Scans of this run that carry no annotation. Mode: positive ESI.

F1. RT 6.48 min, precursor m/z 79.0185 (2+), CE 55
(97.0081) 999; (56.9656) 624; (120.0240) 175; (76.5158) 135; (95.0496) 133; (60.0452) 77; (88.0236) 73; (85.5210) 71; (67.5106) 57; (72.9379) 48

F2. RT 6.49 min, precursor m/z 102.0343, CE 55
(97.0081) 999; (78.9977) 287; (60.9873) 104

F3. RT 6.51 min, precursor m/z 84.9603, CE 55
(84.9604) 999; (56.9656) 995; (71.9526) 240; (56.0503) 34

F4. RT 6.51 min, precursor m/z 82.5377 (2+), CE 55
(56.9656) 999; (71.0299) 731; (80.0351) 239; (100.0249) 225; (67.5107) 208; (82.5378) 183; (76.5159) 109; (72.0287) 85; (55.0551) 76; (148.9692) 76

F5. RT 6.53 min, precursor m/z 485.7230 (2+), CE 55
(179.0859) 999; (178.0779) 428; (70.0659) 220; (180.0890) 165; (84.0814) 73; (130.0652) 58; (72.0814) 39; (233.0950) 37; (91.0548) 33; (167.0814) 32

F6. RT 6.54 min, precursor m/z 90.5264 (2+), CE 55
(68.9528) 999; (113.9642) 525; (87.0046) 356; (56.9656) 325; (65.0394) 199; (72.9379) 115; (76.5157) 104; (65.8417) 89; (71.2507) 84; (164.4982) 83

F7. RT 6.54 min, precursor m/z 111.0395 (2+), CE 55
(68.9528) 999; (105.0039) 756; (96.5313) 585; (105.5364) 298; (100.0248) 295; (70.9425) 286; (101.0256) 210; (106.0044) 206; (95.0609) 202; (88.9529) 196

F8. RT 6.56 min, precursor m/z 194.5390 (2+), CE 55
(167.0857) 999; (135.0443) 476; (166.9713) 456; (109.9591) 396; (177.0700) 261; (150.9763) 219; (165.0701) 205; (56.9656) 126; (205.0760) 121; (156.9872) 103

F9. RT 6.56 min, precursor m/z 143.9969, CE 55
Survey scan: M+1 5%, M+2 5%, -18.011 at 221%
(121.9665) 999; (84.9603) 967; (62.9299) 765; (97.0083) 583; (138.0343) 531; (120.0240) 443; (78.9978) 227; (60.9874) 173; (61.0185) 136; (56.9656) 112

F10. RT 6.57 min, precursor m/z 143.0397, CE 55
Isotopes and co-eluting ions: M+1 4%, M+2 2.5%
(138.0343) 999; (120.0239) 901; (97.0082) 843; (78.9977) 395; (84.9604) 299; (60.9873) 205; (102.0136) 107; (107.1425) 83; (81.0502) 81; (114.8754) 76

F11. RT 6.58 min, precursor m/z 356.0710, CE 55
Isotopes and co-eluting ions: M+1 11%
(183.0234) 999; (229.0290) 619; (107.0496) 582; (315.0443) 360; (211.0184) 333; (333.0547) 280; (179.0859) 184; (201.0340) 144; (269.0389) 139; (206.0395) 115

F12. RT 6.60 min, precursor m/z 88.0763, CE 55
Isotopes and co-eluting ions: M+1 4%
(88.0763) 999; (70.0658) 13

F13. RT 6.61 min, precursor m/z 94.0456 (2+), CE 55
(148.9690) 999; (91.0018) 528; (130.9585) 505; (121.9582) 450; (150.9660) 232; (92.0003) 186; (171.9850) 179; (102.5096) 155; (123.9550) 151; (132.9554) 148

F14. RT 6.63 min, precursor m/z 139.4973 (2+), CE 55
(174.9851) 999; (83.0499) 822; (124.0887) 709; (69.0342) 581; (116.9721) 535; (206.2536) 487; (109.0651) 448; (57.0707) 394; (116.9861) 333; (98.9759) 327

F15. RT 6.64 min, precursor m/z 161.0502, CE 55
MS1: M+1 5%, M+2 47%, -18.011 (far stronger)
(138.0343) 999; (161.0503) 132; (120.0239) 82; (97.0081) 80; (136.0550) 57; (78.9977) 32; (118.0656) 32; (118.0447) 28; (84.9604) 24

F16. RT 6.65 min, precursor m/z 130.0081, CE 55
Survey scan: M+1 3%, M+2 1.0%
(97.0081) 999; (78.9977) 240; (120.0239) 228; (103.0547) 107; (60.9873) 78; (88.1127) 38; (102.0135) 30; (95.0498) 30; (128.0623) 25

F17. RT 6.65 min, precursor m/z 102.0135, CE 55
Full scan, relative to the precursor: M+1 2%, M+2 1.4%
(97.0081) 999; (78.9977) 326; (60.9873) 124; (102.0136) 25

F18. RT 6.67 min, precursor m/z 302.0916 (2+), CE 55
(179.0859) 999; (178.0778) 649; (130.0654) 404; (232.1123) 143; (279.0336) 127; (204.9837) 106; (199.0394) 101; (182.0882) 101; (304.8700) 87; (180.0894) 82

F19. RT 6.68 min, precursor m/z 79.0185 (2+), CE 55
(97.0081) 999; (56.9656) 501; (76.5159) 160; (120.0239) 143; (95.0497) 111; (67.5107) 79; (79.0220) 49; (60.9873) 49; (71.2022) 43; (53.0395) 42

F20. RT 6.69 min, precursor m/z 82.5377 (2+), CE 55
(56.9656) 999; (71.0298) 780; (67.5106) 252; (80.0350) 205; (100.0250) 184; (82.5377) 173; (76.5159) 150; (55.0551) 107; (72.0286) 88; (60.9585) 84

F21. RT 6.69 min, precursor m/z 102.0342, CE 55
(97.0081) 999; (78.9977) 319; (60.9873) 109

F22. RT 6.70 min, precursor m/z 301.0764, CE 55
(130.0654) 999; (178.0779) 293; (179.0858) 293; (204.0601) 138; (220.0549) 101; (182.0880) 98; (232.1125) 82; (180.0812) 56; (181.0846) 55; (56.9656) 54

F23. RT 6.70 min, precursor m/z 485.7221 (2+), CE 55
(179.0859) 999; (178.0779) 522; (70.0659) 290; (180.0891) 150; (130.0655) 97; (84.0815) 70; (185.0921) 66; (167.0819) 49; (147.1130) 38; (206.8993) 35

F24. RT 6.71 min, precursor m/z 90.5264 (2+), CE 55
(68.9528) 999; (113.9640) 515; (67.5107) 299; (56.9657) 246; (76.5157) 201; (65.0394) 196; (72.9379) 187; (68.3759) 161; (153.2534) 148; (88.3887) 139

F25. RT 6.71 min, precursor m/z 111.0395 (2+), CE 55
(68.9528) 999; (202.8576) 696; (105.0037) 650; (105.5365) 436; (96.5313) 430; (70.9425) 274; (106.0045) 213; (82.0658) 195; (100.0247) 188; (68.9977) 187

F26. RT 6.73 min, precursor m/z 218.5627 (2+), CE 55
(179.0860) 999; (178.0779) 777; (203.1432) 470; (189.0548) 432; (86.0970) 321; (236.1075) 300; (171.0441) 197; (120.0811) 184; (180.0889) 148; (138.0343) 145

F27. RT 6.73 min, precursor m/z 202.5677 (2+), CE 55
(70.0659) 999; (155.8999) 671; (184.0760) 560; (197.0880) 531; (304.8763) 524; (220.0550) 504; (84.9603) 402; (130.0654) 394; (179.0773) 373; (97.0082) 365

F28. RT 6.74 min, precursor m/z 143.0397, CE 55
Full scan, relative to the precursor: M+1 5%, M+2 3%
(138.0343) 999; (120.0239) 761; (97.0082) 746; (78.9978) 390; (84.9604) 167; (65.8982) 98; (136.0551) 92; (65.8877) 91; (64.9958) 84; (121.0957) 72

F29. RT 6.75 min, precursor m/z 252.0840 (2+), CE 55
(179.0861) 999; (178.0779) 888; (120.0811) 611; (299.1028) 252; (281.0926) 205; (182.0927) 194; (180.0888) 191; (240.0663) 186; (121.0845) 179; (203.5680) 166

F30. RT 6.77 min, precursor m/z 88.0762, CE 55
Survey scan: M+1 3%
(88.0763) 999; (70.0658) 7; (60.9098) 5

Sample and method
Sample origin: Bacteroides thetaiotaomicron
MS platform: Thermo Q-Exactive HF
Material: microbial cells
Treatment: 13C-labelled inulin tracer
Method: Fmoc-derivatization-LC-HRMS
Time: 24 h
Strain: ATCC 29148
Data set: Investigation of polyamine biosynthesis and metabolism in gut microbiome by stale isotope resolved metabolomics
